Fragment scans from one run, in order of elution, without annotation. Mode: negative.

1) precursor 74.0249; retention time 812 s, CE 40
{"ions": [[57.9288, 16], [74.0249, 999]]}

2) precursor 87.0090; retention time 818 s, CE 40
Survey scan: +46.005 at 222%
{"ions": [[57.8518, 180], [62.5881, 183], [87.0088, 999]]}

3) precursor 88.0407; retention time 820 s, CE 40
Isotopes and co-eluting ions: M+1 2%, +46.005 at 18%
{"ions": [[60.9515, 11], [66.3411, 10], [73.7898, 10], [86.5021, 10], [88.0406, 999]]}

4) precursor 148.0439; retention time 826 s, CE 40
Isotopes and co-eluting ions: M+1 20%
{"ions": [[58.0971, 198], [65.4593, 205], [70.0298, 430], [70.4247, 211], [73.4286, 211], [84.1230, 211], [88.0407, 345], [120.0666, 999]]}

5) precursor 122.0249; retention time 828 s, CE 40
{"ions": [[60.0173, 266], [94.0297, 490], [122.0245, 999]]}

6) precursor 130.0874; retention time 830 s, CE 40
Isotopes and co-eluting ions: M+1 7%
{"ions": [[88.0408, 28], [130.0874, 999]]}

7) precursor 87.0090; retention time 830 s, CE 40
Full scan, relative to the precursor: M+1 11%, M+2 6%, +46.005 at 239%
{"ions": [[50.6924, 263], [50.8544, 244], [52.8361, 227], [53.4711, 281], [87.0089, 999]]}

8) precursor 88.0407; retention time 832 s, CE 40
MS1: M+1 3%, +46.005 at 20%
{"ions": [[65.7459, 11], [88.0406, 999]]}

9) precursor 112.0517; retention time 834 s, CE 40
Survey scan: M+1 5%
{"ions": [[68.0505, 9], [68.9957, 12], [79.9578, 8], [112.0516, 999]]}

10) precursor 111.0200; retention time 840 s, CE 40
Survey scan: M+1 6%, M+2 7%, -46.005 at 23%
{"ions": [[57.6210, 29], [67.0188, 57], [67.4313, 31], [69.8351, 31], [111.0199, 999]]}

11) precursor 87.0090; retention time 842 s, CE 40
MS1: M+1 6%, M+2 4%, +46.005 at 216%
{"ions": [[59.6110, 182], [72.6297, 219], [87.0092, 999]]}

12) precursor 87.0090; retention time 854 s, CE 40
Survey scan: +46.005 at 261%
{"ions": [[55.7319, 231], [68.6827, 245], [87.0089, 999]]}

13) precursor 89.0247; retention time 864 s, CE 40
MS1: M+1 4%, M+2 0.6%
{"ions": [[64.0699, 19], [68.1474, 21], [71.0138, 23], [80.5629, 24], [89.0247, 999]]}

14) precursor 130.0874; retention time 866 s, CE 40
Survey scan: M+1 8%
{"ions": [[88.0407, 33], [130.0874, 999]]}

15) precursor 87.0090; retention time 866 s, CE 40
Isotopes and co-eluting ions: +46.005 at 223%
{"ions": [[51.5419, 181], [58.4772, 220], [59.7681, 173], [67.7012, 188], [70.6114, 188], [84.9430, 229], [85.0229, 230], [87.0089, 999]]}

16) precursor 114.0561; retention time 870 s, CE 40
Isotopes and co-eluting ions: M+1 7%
{"ions": [[66.0350, 13], [114.0560, 999]]}

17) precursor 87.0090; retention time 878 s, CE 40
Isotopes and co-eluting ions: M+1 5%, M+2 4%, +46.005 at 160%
{"ions": [[63.5684, 191], [65.5296, 159], [69.2608, 179], [75.0093, 180], [79.1794, 181], [82.2950, 217], [82.8578, 184], [87.0091, 999]]}

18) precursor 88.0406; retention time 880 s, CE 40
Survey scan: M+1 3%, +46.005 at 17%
{"ions": [[80.8049, 13], [88.0406, 999]]}

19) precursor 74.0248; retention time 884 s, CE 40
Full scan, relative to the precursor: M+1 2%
{"ions": [[55.8721, 17], [74.0249, 999]]}

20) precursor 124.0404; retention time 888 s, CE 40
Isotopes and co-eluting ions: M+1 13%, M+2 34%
{"ions": [[51.8387, 370], [53.7455, 410], [57.1924, 417], [59.0136, 999], [62.8101, 434], [71.5959, 405], [71.8074, 414], [73.7245, 521], [84.0703, 444], [92.1904, 418]]}

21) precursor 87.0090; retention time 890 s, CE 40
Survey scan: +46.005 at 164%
{"ions": [[69.9812, 189], [72.4486, 190], [87.0091, 999]]}

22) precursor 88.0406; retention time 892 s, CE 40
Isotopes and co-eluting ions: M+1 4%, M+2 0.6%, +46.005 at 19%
{"ions": [[51.0694, 10], [88.0407, 999]]}

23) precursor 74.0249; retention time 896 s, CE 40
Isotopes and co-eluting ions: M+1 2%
{"ions": [[74.0248, 999]]}

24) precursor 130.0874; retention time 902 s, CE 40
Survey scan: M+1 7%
{"ions": [[88.0407, 36], [130.0874, 999]]}

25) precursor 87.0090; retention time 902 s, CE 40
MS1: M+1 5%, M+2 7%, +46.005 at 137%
{"ions": [[60.3165, 297], [66.0615, 243], [83.1302, 300], [87.0088, 999]]}

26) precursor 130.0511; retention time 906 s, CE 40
{"ions": [[88.0404, 999], [130.0509, 866]]}

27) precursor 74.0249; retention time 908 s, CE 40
{"ions": [[55.1401, 13], [55.8141, 15], [62.1339, 15], [63.9543, 15], [74.0249, 999]]}

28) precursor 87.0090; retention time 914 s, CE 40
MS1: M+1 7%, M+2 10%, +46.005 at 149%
{"ions": [[50.7086, 161], [51.7566, 168], [65.3805, 195], [87.0089, 999]]}

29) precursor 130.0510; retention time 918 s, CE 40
{"ions": [[88.0406, 999], [130.0510, 396]]}

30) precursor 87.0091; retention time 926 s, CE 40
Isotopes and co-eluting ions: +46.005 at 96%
{"ions": [[56.0048, 226], [65.5720, 225], [73.3361, 259], [73.3806, 261], [76.1283, 225], [84.5018, 267], [87.0089, 999]]}

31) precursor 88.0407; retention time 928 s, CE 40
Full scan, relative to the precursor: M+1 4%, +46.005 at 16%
{"ions": [[67.7630, 10], [88.0406, 999]]}

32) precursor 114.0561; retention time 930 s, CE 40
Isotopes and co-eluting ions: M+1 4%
{"ions": [[114.0560, 999]]}

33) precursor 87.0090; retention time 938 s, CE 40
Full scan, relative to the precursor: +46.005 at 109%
{"ions": [[52.8216, 184], [53.1618, 196], [54.7211, 203], [56.1979, 202], [71.7693, 212], [82.2022, 222], [84.1311, 223], [84.2834, 220], [87.0090, 999]]}

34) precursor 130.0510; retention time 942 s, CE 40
{"ions": [[86.0619, 244], [88.0405, 999], [130.0512, 487]]}

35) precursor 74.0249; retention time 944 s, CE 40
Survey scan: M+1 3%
{"ions": [[61.9365, 16], [74.0248, 999]]}

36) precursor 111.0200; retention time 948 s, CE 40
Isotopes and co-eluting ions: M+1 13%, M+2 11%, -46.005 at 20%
{"ions": [[50.6641, 26], [72.5389, 34], [94.1943, 33], [95.2573, 30], [95.4913, 31], [111.0199, 999]]}

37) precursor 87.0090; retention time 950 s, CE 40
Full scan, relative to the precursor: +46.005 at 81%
{"ions": [[76.0126, 234], [76.9306, 257], [84.9183, 239], [87.0090, 999]]}

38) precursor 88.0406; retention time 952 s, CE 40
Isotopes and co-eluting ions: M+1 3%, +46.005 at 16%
{"ions": [[70.7413, 13], [88.0406, 999]]}

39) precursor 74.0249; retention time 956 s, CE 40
{"ions": [[53.0144, 14], [74.0249, 999]]}

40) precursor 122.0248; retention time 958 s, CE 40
{"ions": [[50.9925, 198], [94.0294, 354], [103.1148, 303], [116.9814, 288], [118.1518, 274], [122.0247, 999]]}

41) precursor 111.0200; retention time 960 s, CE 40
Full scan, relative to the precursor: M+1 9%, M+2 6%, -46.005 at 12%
{"ions": [[51.4861, 24], [56.7365, 27], [60.6752, 33], [82.6469, 34], [86.7637, 34], [111.0200, 999]]}

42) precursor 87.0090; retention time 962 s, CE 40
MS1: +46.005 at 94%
{"ions": [[76.1132, 216], [87.0091, 999]]}

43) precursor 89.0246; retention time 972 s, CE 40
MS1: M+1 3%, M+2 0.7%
{"ions": [[66.2177, 18], [78.0220, 23], [89.0246, 999]]}

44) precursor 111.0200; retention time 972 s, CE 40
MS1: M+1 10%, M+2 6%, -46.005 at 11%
{"ions": [[54.2831, 24], [60.0385, 26], [70.9115, 30], [78.8227, 30], [111.0200, 999]]}

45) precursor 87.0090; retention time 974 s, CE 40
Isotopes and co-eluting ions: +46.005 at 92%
{"ions": [[87.0089, 999]]}

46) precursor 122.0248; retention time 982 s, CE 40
{"ions": [[51.0392, 257], [60.0171, 398], [60.9519, 286], [61.9880, 342], [94.0294, 563], [111.8619, 317], [122.0245, 999]]}

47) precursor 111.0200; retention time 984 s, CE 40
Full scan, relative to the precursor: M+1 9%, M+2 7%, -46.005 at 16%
{"ions": [[58.3651, 31], [66.6373, 28], [73.6086, 30], [77.0848, 29], [111.0199, 999]]}

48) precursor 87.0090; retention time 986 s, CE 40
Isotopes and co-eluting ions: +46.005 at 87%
{"ions": [[50.2516, 189], [50.8331, 175], [52.7485, 202], [63.8053, 181], [67.2852, 204], [67.8291, 194], [71.5684, 201], [72.6456, 190], [87.0090, 999]]}

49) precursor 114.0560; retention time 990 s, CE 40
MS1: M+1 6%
{"ions": [[66.0349, 18], [114.0560, 999]]}

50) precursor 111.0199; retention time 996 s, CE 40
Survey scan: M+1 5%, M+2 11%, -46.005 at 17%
{"ions": [[52.2699, 28], [54.6192, 30], [56.2516, 35], [59.2222, 34], [111.0200, 999]]}

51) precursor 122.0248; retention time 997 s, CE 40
{"ions": [[59.9309, 239], [88.8880, 263], [94.0298, 474], [122.0246, 999]]}

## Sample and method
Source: Homo sapiens
Mass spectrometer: Thermo Q Exactive Plus Orbitrap
Preparation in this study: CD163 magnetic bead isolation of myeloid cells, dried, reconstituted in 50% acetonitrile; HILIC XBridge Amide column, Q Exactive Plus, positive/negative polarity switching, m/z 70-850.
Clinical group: glioblastoma
Material: tumor-infiltrating myeloid cells
Sample: chromatography: HILIC; Water''s Xbridge amide (100 x 3mm, 3.5 um); treatment: Tumor
Dataset: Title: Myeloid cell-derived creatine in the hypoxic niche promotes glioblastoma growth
